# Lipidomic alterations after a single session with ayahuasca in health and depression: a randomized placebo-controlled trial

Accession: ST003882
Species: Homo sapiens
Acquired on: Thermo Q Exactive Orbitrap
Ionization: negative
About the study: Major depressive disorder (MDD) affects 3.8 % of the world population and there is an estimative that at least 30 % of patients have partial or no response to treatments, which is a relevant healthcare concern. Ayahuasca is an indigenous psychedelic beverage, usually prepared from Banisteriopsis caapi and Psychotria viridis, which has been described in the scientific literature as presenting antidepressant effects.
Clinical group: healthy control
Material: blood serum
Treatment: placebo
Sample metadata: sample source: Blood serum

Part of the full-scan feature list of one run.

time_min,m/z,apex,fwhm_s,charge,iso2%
9.20,693.3014,2.6e5,34,-,-
9.20,868.6062,2.6e5,14,-,-
9.20,257.1396,1.9e5,71,-,-
9.20,268.9016,1.8e5,8,-,-
9.20,579.5350,1.8e5,9,-,-
9.20,276.9314,1.5e5,16,-,-
9.20,301.1295,1.4e5,11,-,-
9.20,496.3399,1.4e5,4,-,-
9.20,412.9506,1.3e5,6,-,-
9.20,442.9796,1.3e5,19,-,-
9.20,443.2283,1.2e5,6,-,-
9.20,457.2811,1.2e5,7,-,-
9.20,345.1919,1.1e5,8,-,-
9.21,532.2861,1.9e5,3,-,-
9.21,517.2796,1.7e5,9,-,-
9.21,393.1712,1.4e5,4,-,-
9.21,387.2746,1.4e5,4,-,-
9.21,149.0093,1.0e5,7,-,-
9.21,197.3093,1.0e5,9,-,-
9.22,122.0329,1.5e5,6,-,-
9.22,141.0921,1.4e5,5,-,-
9.22,270.2520,1.3e5,7,-,-
9.22,343.1760,1.3e5,6,-,-
9.23,217.0139,4.2e5,60,-,-
9.23,658.3727,1.8e5,11,-,-
9.23,116.9285,1.3e5,9,-,-
9.23,407.1867,1.1e5,6,-,-
9.23,677.2902,1.1e5,6,-,-
9.24,866.5847,2.0e5,22,-,-
9.24,229.0449,1.6e5,12,-,-
9.24,141.0242,1.1e5,5,-,-
9.25,476.9850,2.5e5,8,-,-
9.25,284.0303,2.3e5,64,-,-
9.25,203.0296,1.8e5,13,-,-
9.25,391.3052,1.7e5,6,-,-
9.25,140.9724,1.5e5,72,-,-
9.25,459.2610,1.2e5,14,-,-
9.25,425.3642,1.1e5,4,-,-
9.27,216.9196,1.7e5,9,-,-
9.27,127.0400,1.6e5,80,-,-
9.27,313.2385,1.0e5,14,-,-
9.28,197.9631,1.4e5,6,-,-
9.28,229.1445,1.2e5,6,-,-
9.28,301.0108,1.2e5,6,-,-
9.29,639.5683,3.4e5,14,-,-
9.29,640.2658,2.2e5,71,-,-
9.29,684.5970,1.9e5,43,-,-
9.29,588.3065,1.5e5,16,-,-
9.29,562.2895,1.5e5,7,-,-
9.29,461.2399,1.4e5,36,-,-
9.29,311.9014,1.1e5,4,-,-
9.30,865.5794,4.9e5,22,-,-
9.30,687.3088,1.9e5,7,-,-
9.30,279.0391,1.8e5,18,-,-
9.30,445.2431,1.2e5,7,-,-
9.31,300.0807,2.3e5,9,-,-
9.31,465.0335,2.1e5,5,-,-
9.31,642.5420,1.8e5,14,-,-
9.31,508.4807,1.5e5,9,-,-
9.31,535.3858,1.4e5,21,-,-
9.31,363.0425,9.1e4,7,-,-
9.33,185.1183,2.5e5,95,-,-
9.33,199.1339,2.0e5,47,-,-
9.33,640.5710,1.7e5,7,-,-
9.33,826.5981,1.5e5,10,-,-
9.33,803.2628,1.5e5,22,-,-
9.33,802.5596,1.3e5,9,-,-
9.33,429.2124,1.3e5,5,-,-
9.33,371.2076,1.2e5,35,-,-
9.33,501.2689,1.0e5,5,-,-
9.33,275.1502,9.8e4,4,-,-
9.34,557.3000,4.3e5,71,-,-
9.34,202.0294,2.8e5,4,-,-
9.34,285.2707,1.4e5,9,-,-
9.34,659.5497,1.2e5,17,-,-
9.34,503.2862,1.2e5,4,-,-
9.35,141.0114,2.6e5,7,-,-
9.35,287.1865,1.2e5,7,-,-
9.36,387.3297,1.5e5,44,-,-
9.36,113.0609,1.3e5,13,-,-
9.36,283.1552,1.3e5,4,-,-
9.36,633.3255,1.3e5,6,-,-
9.36,651.2476,1.1e5,6,-,-
9.36,526.3298,1.0e5,8,-,-
9.38,417.3223,4.0e5,11,-,-
9.38,776.6159,3.0e5,5,-,-
9.38,465.0402,2.5e5,4,-,-
9.38,479.3053,1.9e5,21,-,-
9.38,563.2831,1.7e5,12,-,-
9.38,358.9459,1.5e5,7,-,-
9.38,259.1186,1.5e5,10,-,-
9.38,484.2644,1.4e5,12,-,-
9.38,401.1815,1.3e5,9,-,-
9.38,567.2244,1.2e5,12,-,-
9.39,441.0180,1.9e5,14,-,-
9.39,224.9928,1.7e5,47,-,-
9.39,340.3300,1.6e5,6,-,-
9.39,415.1976,1.4e5,19,-,-
9.39,127.0764,1.2e5,5,-,-
9.39,255.1236,1.2e5,6,-,-
9.40,497.3156,3.6e5,37,-,-
9.40,216.9176,1.9e5,58,-,-
9.40,125.0971,1.8e5,30,-,-
9.40,269.0130,1.3e5,5,-,-
9.40,767.2854,1.3e5,6,-,-
9.40,141.0920,1.2e5,9,-,-
9.40,285.2074,1.2e5,9,-,-
9.40,141.0242,1.1e5,8,-,-
9.41,893.6109,2.6e5,24,-,-
9.41,267.2331,1.4e5,4,-,-
9.42,579.5348,2.3e5,7,-,-
9.42,282.2523,1.4e5,6,-,-
9.42,225.1132,1.3e5,10,-,-
9.42,503.2861,1.2e5,7,-,-
9.43,360.0168,2.4e5,65,-,-
9.43,389.1819,1.5e5,14,-,-
9.43,364.8888,1.4e5,5,-,-
9.43,245.1027,1.2e5,5,-,-
9.43,270.2521,1.2e5,7,-,-
9.43,459.2607,1.1e5,17,-,-
9.45,465.2631,2.5e5,14,-,-
9.45,217.0876,1.9e5,73,-,-
9.45,473.3846,1.9e5,4,-,-
9.45,343.1760,1.3e5,13,-,-
9.45,509.3153,1.2e5,9,-,-
9.45,475.2540,1.2e5,6,-,-
9.46,442.9796,2.0e5,37,-,-
9.46,264.9462,1.6e5,35,-,-
9.46,301.0106,1.5e5,23,-,-
9.46,428.9151,1.3e5,11,-,-
9.46,241.1808,1.3e5,15,-,-
9.46,213.0153,1.2e5,4,-,-
9.46,249.1498,9.8e4,3,-,-
9.46,490.8727,9.2e4,9,-,-
9.47,479.3742,2.3e5,9,-,-
9.47,162.0196,1.5e5,7,-,-
9.47,359.2076,1.3e5,17,-,-
9.48,280.9742,1.9e5,48,-,-
9.48,215.1289,1.6e5,29,-,-
9.48,200.9451,1.5e5,38,-,-
9.48,378.0586,1.4e5,43,-,-
9.48,134.8651,1.4e5,9,-,-
9.48,301.1294,1.2e5,11,-,-
9.48,223.0283,9.7e4,4,-,-
9.48,545.0146,8.7e4,9,-,-
9.50,665.5829,1.8e5,14,-,-
9.50,216.9199,1.7e5,9,-,-
9.50,345.1554,1.6e5,25,-,-
9.50,327.2540,1.5e5,31,-,-
9.50,116.9285,1.4e5,30,-,-
9.50,743.2944,1.4e5,4,-,-
9.50,371.1707,1.3e5,6,-,-
9.50,486.3101,1.1e5,11,-,-
9.50,118.9182,1.0e5,9,-,-
9.51,892.6073,4.1e5,33,-,-
9.51,870.6220,1.9e5,43,-,-
9.51,227.1290,1.6e5,10,-,-
9.51,304.9642,1.6e5,6,-,-
9.51,445.2432,1.5e5,9,-,-
9.51,512.3277,1.5e5,9,-,-
9.51,854.5916,1.3e5,7,-,-
9.51,429.2122,1.1e5,8,-,-
9.51,403.2333,1.1e5,16,-,-
9.51,842.5907,1.0e5,6,-,-
9.51,253.1444,9.7e4,7,-,-
9.52,403.1972,1.8e5,7,-,-
9.52,633.3261,1.5e5,6,-,-
9.52,375.1662,1.4e5,23,-,-
9.52,229.1079,1.4e5,10,-,-
9.52,345.2281,1.2e5,9,-,-
9.52,487.2901,1.2e5,14,-,-
9.52,830.5917,1.1e5,6,-,-
9.52,156.0050,9.2e4,5,-,-
9.52,522.2386,8.7e4,6,-,-
9.53,173.0818,1.4e5,33,-,-
9.53,623.5619,1.1e5,6,-,-
9.54,303.1447,1.1e5,6,-,-
9.56,184.0979,9.4e4,7,-,-
9.57,249.1497,8.7e4,8,-,-
9.58,476.9846,1.7e5,40,-,-
9.58,252.9787,1.6e5,12,-,-
9.58,466.2747,1.4e5,4,-,-
9.58,336.9521,1.2e5,9,-,-
9.58,216.9853,9.8e4,7,-,-
9.58,282.2520,9.4e4,7,-,-
9.59,276.9313,1.3e5,26,-,-
9.59,183.0046,1.3e5,7,-,-
9.59,229.1443,1.2e5,6,-,-
9.59,496.3396,1.2e5,12,-,-
9.60,148.9700,1.5e5,27,-,-
9.60,204.0264,1.4e5,23,-,-
9.60,196.9943,1.3e5,10,-,-
9.60,173.1181,1.2e5,6,-,-
9.62,216.9888,1.9e5,37,-,-
9.62,333.1555,1.2e5,13,-,-
9.62,301.9807,1.2e5,10,-,-
9.62,182.9886,1.2e5,10,-,-
9.62,257.2123,1.1e5,6,-,-
9.62,478.9855,9.2e4,6,-,-
9.63,202.0293,2.6e5,7,-,-
